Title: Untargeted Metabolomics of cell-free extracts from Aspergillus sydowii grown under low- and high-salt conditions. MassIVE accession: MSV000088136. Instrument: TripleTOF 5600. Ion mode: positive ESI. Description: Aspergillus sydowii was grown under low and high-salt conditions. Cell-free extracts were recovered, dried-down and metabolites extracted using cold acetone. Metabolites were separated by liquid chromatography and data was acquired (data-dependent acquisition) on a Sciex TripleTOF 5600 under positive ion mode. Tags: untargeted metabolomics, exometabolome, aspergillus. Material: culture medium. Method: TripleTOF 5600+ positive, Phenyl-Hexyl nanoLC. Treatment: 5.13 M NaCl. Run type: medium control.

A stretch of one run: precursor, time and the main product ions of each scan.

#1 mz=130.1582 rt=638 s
130.1597=999;89.0611=552;61.0312=178;74.0971=28;57.0734=13

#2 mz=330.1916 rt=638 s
330.1942=999;186.1485=355;215.1397=165;187.1418=122;165.9021=101;312.1990=93;188.0099=89;283.9689=77;130.0880=77;202.1016=55;116.0683=55;284.0081=54;195.9167=51;239.1486=42;239.9806=35;210.9388=33;289.0567=31;123.1139=30;272.2640=23;237.9153=21;210.9268=20;98.9783=18

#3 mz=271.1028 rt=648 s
271.1017=999;183.0508=533;229.0915=509;229.2195=349;211.0589=116;188.9840=116;181.0351=107;253.1797=106;151.0342=98;183.0694=90;224.9819=80;160.9591=79;229.9935=74;253.0955=70;197.0244=68;201.0665=63;254.1189=56;153.0051=55;124.9730=54;230.0177=54;136.9296=52;165.0080=46

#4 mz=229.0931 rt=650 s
229.0917=999;183.0504=511;187.9894=380;141.9585=155;211.0717=126;211.1419=126;181.0312=117;201.0570=100;182.9609=95;183.0164=75;159.9599=74;212.9881=73;153.0022=72;183.0716=68;138.9774=67;182.9710=66;108.0436=62;151.0387=51;194.9785=49;211.0565=44;141.1312=42;167.9749=39

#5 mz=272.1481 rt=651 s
272.1515=999;222.1421=658;260.1125=247;230.0953=103;102.0918=101;184.0543=80;202.1268=76;244.1564=54;123.1137=50;230.2187=47;172.1289=44;167.0724=43;254.1419=43;226.0344=42;88.0757=40;211.0968=39;106.0847=37;225.8965=35;254.1241=33;254.1025=26;85.0652=24;254.1781=20

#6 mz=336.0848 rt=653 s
336.0883=999;263.0593=175;293.0649=133;248.0320=67;292.0727=44;292.0513=41;318.0766=22;185.9644=21;306.0866=20;319.1368=19;219.0347=19;204.0026=13;204.0162=13;188.9865=12;230.0274=10;216.0855=8;318.1382=7;290.1284=7;207.0712=6

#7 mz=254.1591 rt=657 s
163.0603=999;145.0500=322;254.1574=224;85.0292=85;175.0972=81;127.0397=70;237.1362=48;180.0852=43

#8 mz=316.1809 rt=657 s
216.1231=999;176.0923=315;159.0659=135;260.1504=63;184.1702=31

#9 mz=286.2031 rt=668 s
286.2025=999;228.1404=168;227.1372=117;162.0727=82;198.1321=64;202.1123=24;197.9360=24;236.1605=21;241.9620=14;226.0021=14;198.1498=14;184.8647=12;168.9441=12;268.1100=11;268.1401=11;268.1587=11;268.2141=11;243.9899=11;186.1526=9;168.1721=9;157.0339=8;60.0578=7

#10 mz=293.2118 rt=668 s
243.1483=999;202.1085=838;193.1397=161;145.0480=155;265.1657=139;123.1171=111;223.1299=102;143.0931=82;162.0744=77;140.1426=55;284.1883=54;275.1317=48;229.1546=43;275.2021=42;228.1225=39;227.1337=38;245.1553=26;167.0826=26;85.0658=25;235.0246=25;235.1581=25;271.1682=24

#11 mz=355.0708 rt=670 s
355.0718=999;267.0008=486;337.1031=87;339.0352=77;73.0471=49;309.1449=33;297.1168=25;296.1174=25;337.1838=21;301.0688=20;297.1014=20;281.0589=19;297.1306=15;293.0697=15;183.0759=12;337.2071=11;313.9980=10

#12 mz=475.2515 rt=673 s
249.1213=999;362.1876=88;227.1391=61;457.2215=54;356.1579=20
